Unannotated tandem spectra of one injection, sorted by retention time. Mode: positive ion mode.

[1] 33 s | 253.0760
69.033 : 0.036
81.070 : 0.019
84.960 : 0.114
133.035 : 0.060
161.029 : 1.000
179.040 : 0.045
188.955 : 0.050
198.940 : 0.038
206.966 : 0.050
207.071 : 0.152
216.950 : 0.650
216.986 : 0.026
217.952 : 0.029
234.923 : 0.026
234.961 : 0.959
234.995 : 0.083
235.962 : 0.052

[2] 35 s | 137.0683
62.982 : 0.397
65.088 : 0.035
88.997 : 0.056
91.055 : 0.052
96.921 : 0.049
104.992 : 0.740
137.068 : 1.000

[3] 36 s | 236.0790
57.070 : 0.038
62.982 : 0.113
68.019 : 0.020
98.919 : 0.238
100.917 : 0.038
120.003 : 0.100
141.836 : 0.029
149.012 : 0.208
162.043 : 0.027
176.059 : 0.035
178.008 : 0.183
178.946 : 0.320
182.156 : 0.024
199.990 : 1.000
200.994 : 0.024
218.040 : 0.047
236.080 : 0.059

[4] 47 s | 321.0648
72.081 : 0.011
84.081 : 0.021
128.070 : 0.011
130.086 : 0.011
131.002 : 0.027
149.012 : 0.084
154.982 : 0.045
164.984 : 0.010
167.023 : 0.020
172.993 : 0.032
173.128 : 0.017
180.997 : 0.011
199.008 : 0.160
209.060 : 0.045
211.008 : 0.159
223.012 : 0.024
228.022 : 0.048
228.968 : 0.413
229.018 : 1.000
241.022 : 0.020
246.979 : 0.618
264.991 : 0.011
267.133 : 0.028
269.996 : 0.031

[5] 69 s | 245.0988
52.979 : 0.007
70.065 : 0.012
84.044 : 0.015
113.034 : 0.017
116.070 : 0.052
135.172 : 0.009
144.833 : 0.009
158.981 : 0.017
162.824 : 0.008
164.985 : 0.352
170.914 : 0.058
188.925 : 0.182
189.005 : 0.011
191.000 : 0.012
196.930 : 0.104
202.971 : 0.014
203.001 : 0.050
207.072 : 0.011
209.093 : 0.011
214.940 : 0.272
221.010 : 0.229
222.013 : 0.036
226.939 : 0.010
227.023 : 0.040
227.102 : 0.041
245.099 : 1.000

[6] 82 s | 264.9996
116.963 : 0.021
134.974 : 0.015
135.023 : 0.033
146.974 : 0.025
164.984 : 1.000
172.953 : 0.018
173.039 : 0.019
188.000 : 0.034
190.963 : 0.030
191.049 : 0.034
209.060 : 0.105
219.055 : 0.028
229.065 : 0.019
235.075 : 0.072
237.065 : 0.026
246.990 : 0.051
247.076 : 0.089
265.000 : 0.031

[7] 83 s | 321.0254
110.072 : 0.011
149.012 : 0.027
164.985 : 0.034
187.977 : 0.021
191.022 : 0.012
199.008 : 0.030
203.000 : 0.108
203.022 : 0.019
203.076 : 0.028
211.008 : 0.027
220.003 : 0.029
221.011 : 1.000
221.087 : 0.142
228.967 : 0.062
229.019 : 0.213
238.014 : 0.012
244.027 : 0.026
246.979 : 0.112
261.123 : 0.084
262.126 : 0.022
321.025 : 0.020

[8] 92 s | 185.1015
57.034 : 0.057
57.070 : 0.015
69.034 : 0.032
69.070 : 0.016
71.049 : 0.017
72.044 : 0.020
75.044 : 0.017
81.070 : 0.034
84.960 : 0.075
86.060 : 0.019
103.023 : 0.066
107.085 : 0.017
110.031 : 0.092
111.968 : 0.018
112.028 : 0.102
113.964 : 0.033
118.017 : 0.033
119.036 : 1.000
121.101 : 0.017
122.060 : 0.016
127.022 : 0.127
128.041 : 0.209
131.046 : 0.018
138.054 : 0.017
138.082 : 0.016
139.076 : 0.016
143.919 : 0.124
147.049 : 0.035
149.012 : 0.015
154.937 : 0.015
161.930 : 0.043
162.989 : 0.074
164.984 : 0.052
167.059 : 0.018
167.106 : 0.028
168.054 : 0.020

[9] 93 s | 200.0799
55.935 : 0.010
57.034 : 0.011
74.096 : 0.081
82.065 : 0.024
86.096 : 0.010
88.968 : 0.027
89.060 : 0.010
100.076 : 0.035
110.031 : 0.065
112.028 : 0.038
119.036 : 1.000
125.953 : 0.022
128.041 : 0.212
128.951 : 0.108
131.001 : 0.041
135.945 : 0.030
146.961 : 0.054
147.049 : 0.054
149.012 : 0.023
153.956 : 0.012
156.054 : 0.029
156.983 : 0.038
158.962 : 0.038
163.062 : 0.268
176.974 : 0.022
182.044 : 0.011
184.067 : 0.079
200.080 : 0.374

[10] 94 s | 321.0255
60.056 : 0.012
72.081 : 0.012
146.975 : 0.015
149.012 : 0.013
150.092 : 0.011
154.982 : 0.014
164.984 : 0.053
187.976 : 0.022
191.000 : 0.330
199.008 : 0.057
203.000 : 0.155
203.076 : 0.146
209.060 : 0.015
211.007 : 0.040
220.003 : 0.045
221.010 : 1.000
221.065 : 0.024
221.087 : 0.613
228.023 : 0.013
228.970 : 0.065
229.018 : 0.347
233.128 : 0.066
233.150 : 0.011
234.133 : 0.011
246.979 : 0.111
247.031 : 0.013
247.076 : 0.015
249.304 : 0.012
257.058 : 0.014
260.140 : 0.020
261.123 : 0.403
262.127 : 0.117
267.133 : 0.021
303.092 : 0.011
303.145 : 0.069
304.147 : 0.017

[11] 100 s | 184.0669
56.943 : 0.013
57.034 : 0.023
71.049 : 0.018
72.937 : 0.069
75.044 : 0.015
90.948 : 0.026
103.023 : 0.026
105.034 : 0.014
110.030 : 0.065
112.028 : 0.062
113.964 : 0.361
114.967 : 0.024
119.036 : 1.000
127.022 : 0.062
128.041 : 0.212
131.974 : 0.124
141.921 : 0.014
141.959 : 0.110
142.961 : 0.015
147.049 : 0.093
148.976 : 0.011
154.990 : 0.012
159.969 : 0.090
161.029 : 0.025
164.985 : 0.014
168.055 : 0.036
184.067 : 0.069

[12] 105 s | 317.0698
72.081 : 0.013
86.096 : 0.034
129.102 : 0.017
143.118 : 0.011
147.076 : 0.011
149.012 : 0.011
154.982 : 0.015
157.134 : 0.026
163.028 : 0.010
168.998 : 0.067
172.992 : 0.016
186.088 : 0.010
187.008 : 0.096
199.008 : 0.052
211.008 : 0.029
213.024 : 0.031
219.054 : 0.158
225.024 : 0.116
229.019 : 0.035
235.027 : 0.014
237.064 : 0.159
242.039 : 0.070
243.034 : 1.000
244.079 : 0.014
269.050 : 0.115
317.071 : 0.474

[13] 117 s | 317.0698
70.065 : 0.012
72.081 : 0.041
84.081 : 0.013
86.096 : 0.012
130.050 : 0.013
133.061 : 0.011
142.123 : 0.014
147.076 : 0.014
154.982 : 0.011
163.027 : 0.014
168.997 : 0.011
187.008 : 0.094
213.024 : 0.016
219.053 : 0.124
225.023 : 0.099
235.026 : 0.028
237.065 : 0.128
242.038 : 0.050
243.034 : 1.000
269.050 : 0.047
317.071 : 0.384

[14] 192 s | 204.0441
81.001 : 0.041
97.007 : 0.021
121.958 : 0.147
124.112 : 0.023
125.002 : 0.016
133.008 : 0.042
136.062 : 0.025
139.968 : 0.017
139.982 : 0.067
145.008 : 0.337
151.018 : 0.072
161.079 : 0.016
162.031 : 0.039
163.018 : 1.000
181.029 : 0.451
186.034 : 0.019

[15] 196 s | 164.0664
56.965 : 0.012
58.998 : 0.011
82.014 : 0.182
97.008 : 0.013
100.024 : 1.000
101.025 : 0.013
105.034 : 0.123
106.037 : 0.021
112.028 : 0.018
115.087 : 0.158
118.035 : 0.327
118.086 : 0.011
120.044 : 0.114
121.958 : 0.107
123.040 : 0.111
123.955 : 0.076
131.002 : 0.024
132.049 : 0.019
136.076 : 0.034
139.969 : 0.015
139.982 : 0.042
141.051 : 0.046
141.965 : 0.012
145.008 : 0.021
146.060 : 0.011
149.012 : 0.070
164.068 : 0.022

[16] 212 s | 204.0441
81.000 : 0.034
97.008 : 0.012
111.044 : 0.011
121.958 : 0.250
124.112 : 0.023
125.002 : 0.026
133.008 : 0.047
137.039 : 0.013
139.968 : 0.040
139.982 : 0.093
145.007 : 0.353
151.018 : 0.099
151.031 : 0.015
162.031 : 0.040
162.055 : 0.090
163.018 : 1.000
181.029 : 0.460
186.034 : 0.025
204.044 : 0.021

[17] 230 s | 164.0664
56.965 : 0.017
82.014 : 0.180
100.024 : 1.000
105.033 : 0.125
106.037 : 0.020
112.028 : 0.012
115.087 : 0.208
116.090 : 0.014
118.035 : 0.362
118.086 : 0.013
121.958 : 0.097
123.040 : 0.128
123.955 : 0.061
131.002 : 0.039
132.049 : 0.029
136.076 : 0.015
139.969 : 0.016
139.982 : 0.020
141.051 : 0.055
145.008 : 0.011
149.012 : 0.114
164.070 : 0.016

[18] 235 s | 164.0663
56.965 : 0.019
82.014 : 0.186
89.060 : 0.012
100.024 : 1.000
105.033 : 0.122
106.037 : 0.021
112.028 : 0.011
115.087 : 0.205
116.090 : 0.010
118.035 : 0.312
118.086 : 0.012
121.958 : 0.082
123.040 : 0.130
123.955 : 0.050
131.001 : 0.039
132.049 : 0.026
136.076 : 0.031
139.969 : 0.016
139.982 : 0.021
141.051 : 0.054
149.012 : 0.102
164.070 : 0.019

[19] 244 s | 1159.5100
126.022 : 0.106
135.117 : 0.037
147.117 : 0.014
149.132 : 0.020
161.132 : 0.027
175.148 : 0.012
201.164 : 0.014
203.143 : 0.017
203.180 : 0.015
208.063 : 0.047
211.148 : 0.025
215.179 : 0.055
225.164 : 0.010
229.159 : 0.040
229.194 : 0.030
243.175 : 0.019
243.210 : 0.022
257.190 : 0.010
302.142 : 0.029
311.272 : 0.010
316.157 : 0.019
321.258 : 0.082
328.158 : 0.038
330.172 : 0.012
339.268 : 0.231
342.173 : 0.021
354.173 : 0.041
356.189 : 0.015
368.189 : 0.028
382.203 : 0.028
464.282 : 1.000
482.293 : 0.011

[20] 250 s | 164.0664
56.965 : 0.014
58.998 : 0.010
82.014 : 0.191
100.024 : 1.000
101.025 : 0.016
105.033 : 0.104
106.037 : 0.011
107.049 : 0.010
115.087 : 0.183
118.035 : 0.323
118.086 : 0.011
121.958 : 0.077
122.027 : 0.030
123.040 : 0.132
123.955 : 0.072
131.001 : 0.027
132.049 : 0.026
139.969 : 0.013
139.982 : 0.015
140.030 : 0.012
141.051 : 0.049
141.965 : 0.012
149.012 : 0.080

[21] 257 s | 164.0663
56.965 : 0.012
58.998 : 0.010
80.931 : 0.014
82.014 : 0.189
100.024 : 1.000
101.025 : 0.018
105.033 : 0.104
106.037 : 0.015
115.087 : 0.171
118.035 : 0.356
121.958 : 0.092
123.040 : 0.154
123.955 : 0.064
131.001 : 0.035
132.050 : 0.031
139.968 : 0.015
139.982 : 0.012
140.030 : 0.011
141.051 : 0.056
141.965 : 0.012
149.012 : 0.088

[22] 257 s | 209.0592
84.960 : 1.000
85.963 : 0.017
102.970 : 0.159
107.086 : 0.011
117.960 : 0.026
120.981 : 0.043
123.023 : 0.178
123.973 : 0.012
125.954 : 0.058
125.986 : 0.303
126.972 : 0.011
126.990 : 0.034
133.007 : 0.081
135.023 : 0.625
143.997 : 0.313
145.010 : 0.010
146.040 : 0.011
147.023 : 0.027
149.039 : 0.011
149.059 : 0.014
153.034 : 0.248
158.039 : 0.015
161.039 : 0.086
162.008 : 0.017
167.013 : 0.029
167.070 : 0.011
173.039 : 0.333
191.050 : 0.071
191.106 : 0.011
209.060 : 0.937

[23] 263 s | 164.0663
56.965 : 0.016
58.998 : 0.012
80.931 : 0.010
82.014 : 0.167
100.024 : 1.000
101.025 : 0.011
105.033 : 0.102
106.037 : 0.017
115.087 : 0.224
118.035 : 0.380
118.086 : 0.012
121.958 : 0.091
123.040 : 0.148
123.955 : 0.054
131.001 : 0.038
132.049 : 0.039
139.968 : 0.011
139.982 : 0.011
140.030 : 0.013
141.051 : 0.057
149.012 : 0.116

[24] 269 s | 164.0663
56.965 : 0.011
58.998 : 0.011
82.014 : 0.185
100.024 : 1.000
101.025 : 0.019
105.033 : 0.088
106.037 : 0.016
112.028 : 0.010
115.087 : 0.172
116.090 : 0.012
118.035 : 0.313
118.086 : 0.011
121.958 : 0.084
123.040 : 0.135
123.955 : 0.050
131.001 : 0.036
131.049 : 0.010
132.050 : 0.023
139.968 : 0.010
139.982 : 0.012
141.051 : 0.052
141.965 : 0.010
149.012 : 0.081

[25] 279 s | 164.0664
56.965 : 0.013
82.014 : 0.193
100.024 : 1.000
101.025 : 0.015
105.033 : 0.092
106.037 : 0.011
115.087 : 0.151
118.035 : 0.346
118.086 : 0.011
121.958 : 0.081
123.040 : 0.125
123.955 : 0.051
131.002 : 0.028
132.049 : 0.025
139.968 : 0.014
139.982 : 0.011
140.030 : 0.012
141.051 : 0.050
149.012 : 0.071

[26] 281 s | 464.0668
56.965 : 0.018
109.101 : 0.012
121.101 : 0.014
126.022 : 0.101
131.002 : 0.355
135.117 : 0.019
147.117 : 0.015
149.012 : 1.000
167.023 : 0.248
172.028 : 0.086
201.165 : 0.018
208.064 : 0.036
215.179 : 0.015
228.969 : 0.069
246.980 : 0.068
253.159 : 0.013
267.033 : 0.021
285.043 : 0.281
287.059 : 0.018
303.054 : 0.215
321.064 : 0.043
321.257 : 0.035
326.070 : 0.016
331.086 : 0.033
339.132 : 0.020
339.268 : 0.034
343.083 : 0.031
349.004 : 0.124
359.079 : 0.096
361.096 : 0.063
367.016 : 0.635
377.090 : 0.014
385.026 : 0.129
390.032 : 0.065
423.042 : 0.228
441.053 : 0.020

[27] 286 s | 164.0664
56.965 : 0.013
58.998 : 0.011
82.014 : 0.191
100.024 : 1.000
101.025 : 0.020
105.033 : 0.086
106.037 : 0.017
112.028 : 0.010
115.087 : 0.159
118.035 : 0.326
121.958 : 0.078
123.040 : 0.146
123.955 : 0.058
131.001 : 0.027
132.049 : 0.029
139.968 : 0.011
141.051 : 0.053
149.012 : 0.077

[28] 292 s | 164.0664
56.965 : 0.011
82.014 : 0.196
100.024 : 1.000
101.025 : 0.013
105.033 : 0.101
106.037 : 0.018
115.087 : 0.156
118.035 : 0.299
121.958 : 0.081
123.040 : 0.146
123.955 : 0.044
131.002 : 0.029
132.050 : 0.023
139.968 : 0.016
140.030 : 0.014
141.051 : 0.055
149.012 : 0.071

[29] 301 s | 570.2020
57.052 : 0.022
58.988 : 0.026
59.904 : 0.022
68.902 : 0.023
68.906 : 0.025
70.021 : 0.024
147.116 : 0.030
149.012 : 0.034
228.969 : 0.668
246.979 : 1.000
264.992 : 0.037
269.995 : 0.116
422.466 : 0.034
480.264 : 0.031
488.231 : 0.029
528.497 : 0.039

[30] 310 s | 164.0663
56.965 : 0.015
82.014 : 0.182
100.024 : 1.000
101.025 : 0.012
105.033 : 0.094
106.037 : 0.017
115.087 : 0.158
118.035 : 0.340
121.958 : 0.068
123.040 : 0.148
123.955 : 0.047
131.001 : 0.030
132.049 : 0.027
140.030 : 0.014
141.051 : 0.067
149.012 : 0.072

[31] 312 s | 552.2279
109.101 : 0.053
137.096 : 0.041
175.198 : 0.045
344.264 : 0.053
395.225 : 0.476
413.236 : 1.000
431.248 : 0.373
436.252 : 0.074
449.256 : 0.098
493.191 : 0.309
511.203 : 0.176
529.214 : 0.087

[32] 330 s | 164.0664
56.965 : 0.014
82.014 : 0.163
100.024 : 1.000
101.025 : 0.016
105.033 : 0.085
106.037 : 0.018
107.049 : 0.016
115.087 : 0.220
116.090 : 0.013
118.035 : 0.370
121.958 : 0.065
123.040 : 0.161
123.955 : 0.041
131.001 : 0.033
132.050 : 0.025
135.080 : 0.015
139.968 : 0.014
140.029 : 0.013
141.051 : 0.073
149.012 : 0.112

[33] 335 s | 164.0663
80.931 : 0.011
82.014 : 0.183
100.024 : 1.000
101.025 : 0.015
105.033 : 0.099
106.037 : 0.011
107.049 : 0.010
115.087 : 0.110
118.035 : 0.316
121.958 : 0.064
123.040 : 0.150
123.955 : 0.039
131.002 : 0.027
140.030 : 0.013
141.051 : 0.070
149.012 : 0.046

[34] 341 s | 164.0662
82.014 : 0.191
100.024 : 1.000
101.025 : 0.015
105.033 : 0.084
106.037 : 0.011
115.086 : 0.112
118.035 : 0.351
121.958 : 0.057
123.040 : 0.166
123.955 : 0.041
131.001 : 0.024
132.049 : 0.027
140.030 : 0.011
141.051 : 0.062
149.012 : 0.061

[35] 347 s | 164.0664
56.965 : 0.020
82.014 : 0.179
100.024 : 1.000
101.025 : 0.015
105.033 : 0.073
106.037 : 0.011
115.087 : 0.207
116.090 : 0.011
118.035 : 0.335
121.958 : 0.060
123.040 : 0.173
123.955 : 0.037
131.002 : 0.031
132.049 : 0.031
140.030 : 0.014
141.051 : 0.070
149.012 : 0.107

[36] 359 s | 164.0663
82.014 : 0.186
100.024 : 1.000
101.025 : 0.015
105.033 : 0.098
106.037 : 0.012
115.087 : 0.134
118.035 : 0.336
121.958 : 0.059
123.040 : 0.167
123.955 : 0.039
131.002 : 0.027
132.049 : 0.017
141.051 : 0.070
149.012 : 0.071

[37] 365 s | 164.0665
82.014 : 0.179
100.024 : 1.000
101.025 : 0.014
105.034 : 0.087
106.037 : 0.014
115.087 : 0.111
118.035 : 0.342
121.958 : 0.050
123.040 : 0.170
123.955 : 0.036
131.002 : 0.021
132.049 : 0.014
141.051 : 0.073
149.012 : 0.050

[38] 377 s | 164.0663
82.014 : 0.185
100.024 : 1.000
101.025 : 0.014
105.033 : 0.085
106.037 : 0.014
115.087 : 0.128
118.035 : 0.341
121.958 : 0.058
123.040 : 0.175
123.955 : 0.036
131.002 : 0.028
132.049 : 0.023
139.968 : 0.012
141.051 : 0.068
149.012 : 0.069

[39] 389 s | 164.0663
56.965 : 0.012
58.998 : 0.010
82.014 : 0.193
100.024 : 1.000
101.025 : 0.014
105.033 : 0.088
106.037 : 0.016
115.087 : 0.145
118.035 : 0.339
121.958 : 0.053
123.040 : 0.167
123.955 : 0.029
131.001 : 0.027
132.049 : 0.019
141.051 : 0.072
149.012 : 0.064

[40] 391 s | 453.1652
100.076 : 0.766
111.990 : 0.515
124.091 : 0.504
234.121 : 0.659
302.996 : 0.677
306.281 : 0.680
357.246 : 0.821
359.805 : 0.553
371.159 : 0.996
453.169 : 1.000

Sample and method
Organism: Nasua nasua
MS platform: Q Exactive
Run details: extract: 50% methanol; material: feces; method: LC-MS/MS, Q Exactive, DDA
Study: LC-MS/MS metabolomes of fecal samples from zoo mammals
